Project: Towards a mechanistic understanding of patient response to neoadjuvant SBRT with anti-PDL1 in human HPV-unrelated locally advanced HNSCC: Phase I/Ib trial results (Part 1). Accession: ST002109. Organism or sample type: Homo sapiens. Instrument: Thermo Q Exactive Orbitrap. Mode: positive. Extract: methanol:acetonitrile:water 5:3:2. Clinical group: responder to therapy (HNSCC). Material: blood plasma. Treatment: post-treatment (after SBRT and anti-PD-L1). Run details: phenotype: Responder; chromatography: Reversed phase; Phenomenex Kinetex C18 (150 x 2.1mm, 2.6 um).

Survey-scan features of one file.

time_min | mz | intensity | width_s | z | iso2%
4.10 | 113.108 | 6.8e4 | 19 | - | -
4.10 | 138.480 | 5.9e4 | 13 | - | -
4.10 | 156.077 | 5.1e4 | 12 | - | -
4.10 | 202.509 | 4.4e4 | 2 | - | -
4.10 | 658.224 | 4.2e4 | 3 | - | -
4.10 | 129.102 | 4.1e4 | 10 | - | -
4.10 | 115.095 | 3.7e4 | 3 | - | -
4.10 | 125.972 | 3.4e4 | 2 | - | -
4.11 | 215.984 | 9.6e4 | 11 | - | -
4.11 | 184.097 | 5.0e4 | 4 | - | -
4.11 | 200.033 | 4.1e4 | 3 | - | -
4.11 | 127.112 | 4.0e4 | 3 | - | -
4.11 | 115.087 | 3.5e4 | 6 | - | -
4.12 | 112.062 | 4.5e4 | 13 | - | -
4.12 | 209.946 | 4.0e4 | 2 | - | -
4.12 | 156.984 | 8.4e4 | 21 | - | -
4.12 | 198.010 | 8.1e4 | 21 | - | -
4.12 | 182.033 | 5.0e4 | 13 | - | -
4.12 | 184.933 | 4.2e4 | 6 | - | -
4.12 | 175.957 | 3.6e4 | 2 | - | -
4.13 | 137.071 | 3.4e4 | 4 | - | -
4.14 | 82.023 | 4.4e4 | 5 | - | -
4.14 | 75.101 | 3.6e4 | 9 | - | -
4.14 | 70.041 | 4.2e4 | 11 | - | -
4.14 | 121.040 | 3.2e4 | 3 | - | -
4.15 | 168.102 | 3.4e4 | 15 | - | -
4.15 | 129.055 | 1.5e5 | 27 | - | -
4.15 | 201.972 | 4.8e4 | 4 | - | -
4.15 | 309.130 | 4.6e4 | 7 | - | -
4.16 | 88.113 | 4.2e4 | 7 | - | -
4.16 | 137.059 | 3.5e4 | 4 | - | -
4.16 | 138.091 | 3.5e4 | 44 | - | -
4.16 | 99.081 | 3.4e4 | 5 | - | -
4.17 | 99.014 | 2.2e5 | 4 | - | -
4.17 | 184.003 | 4.2e4 | 3 | - | -
4.17 | 128.107 | 1.2e5 | 27 | - | -
4.17 | 94.547 | 1.0e5 | 6 | - | -
4.17 | 185.023 | 9.4e4 | 20 | - | -
4.17 | 538.164 | 6.4e4 | 16 | - | -
4.17 | 161.050 | 6.1e4 | 13 | - | -
4.17 | 128.082 | 5.0e4 | 9 | - | -
4.17 | 196.126 | 4.3e4 | 15 | - | -
4.17 | 332.206 | 4.2e4 | 8 | - | -
4.17 | 357.066 | 4.1e4 | 9 | - | -
4.17 | 241.002 | 4.0e4 | 2 | - | -
4.17 | 229.012 | 3.9e4 | 3 | - | -
4.17 | 71.061 | 3.8e4 | 7 | - | -
4.17 | 171.101 | 3.6e4 | 5 | - | -
4.17 | 301.141 | 3.6e4 | 23 | - | -
4.17 | 228.232 | 3.5e4 | 6 | - | -
4.17 | 200.128 | 3.4e4 | 4 | - | -
4.17 | 174.112 | 3.0e4 | 3 | - | -
4.18 | 199.975 | 1.4e5 | 4 | - | -
4.18 | 242.982 | 1.2e5 | 24 | - | -
4.18 | 149.071 | 7.7e4 | 26 | - | -
4.18 | 162.998 | 7.1e4 | 26 | - | -
4.18 | 202.029 | 5.7e4 | 15 | - | -
4.18 | 190.993 | 5.6e4 | 16 | - | -
4.18 | 201.976 | 4.2e4 | 2 | - | -
4.18 | 162.076 | 3.9e4 | 9 | - | -
4.18 | 85.048 | 3.9e4 | 5 | - | -
4.18 | 169.046 | 3.8e4 | 3 | - | -
4.18 | 180.102 | 3.5e4 | 18 | - | -
4.18 | 128.062 | 3.6e4 | 19 | - | -
4.20 | 184.097 | 3.4e4 | 14 | - | -
4.21 | 115.095 | 3.7e4 | 35 | - | -
4.21 | 174.128 | 3.2e4 | 29 | - | -
4.21 | 159.006 | 2.9e4 | 4 | - | -
4.23 | 224.996 | 3.4e4 | 3 | - | -
4.23 | 297.242 | 3.4e4 | 6 | - | -
4.23 | 134.045 | 3.0e4 | 3 | - | -
4.23 | 106.050 | 2.6e4 | 6 | - | -
4.23 | 185.117 | 2.5e4 | 6 | - | -
4.24 | 144.043 | 3.1e4 | 6 | - | -
4.24 | 374.097 | 3.0e4 | 3 | - | -
4.24 | 150.027 | 2.3e4 | 3 | - | -
4.24 | 269.107 | 2.3e4 | 3 | - | -
4.25 | 141.051 | 4.2e4 | 23 | - | -
4.25 | 150.077 | 3.3e4 | 14 | - | -
4.25 | 80.025 | 2.8e4 | 3 | - | -
4.25 | 160.043 | 2.4e4 | 2 | - | -
4.26 | 90.009 | 6.6e4 | 4 | - | -
4.26 | 167.081 | 2.8e4 | 8 | - | -
4.26 | 196.097 | 2.5e4 | 3 | - | -
4.28 | 143.082 | 2.3e4 | 6 | - | -
4.28 | 200.128 | 2.7e4 | 10 | - | -
4.28 | 224.128 | 2.5e4 | 5 | - | -
4.28 | 360.150 | 2.4e4 | 2 | - | -
4.31 | 99.014 | 1.1e5 | 6 | - | -
4.33 | 182.092 | 2.5e4 | 5 | - | -
4.33 | 159.006 | 2.3e4 | 3 | - | -
4.33 | 217.105 | 3.0e4 | 6 | - | -
4.33 | 196.993 | 2.6e4 | 2 | - | -
4.34 | 210.061 | 3.0e4 | 3 | - | -
4.34 | 131.070 | 2.7e4 | 3 | - | -
4.35 | 112.520 | 4.0e4 | 5 | - | -
4.35 | 125.530 | 2.7e4 | 6 | - | -
4.35 | 367.991 | 2.7e4 | 15 | - | -
4.35 | 166.050 | 2.5e4 | 5 | - | -
4.35 | 73.029 | 2.5e4 | 3 | - | -
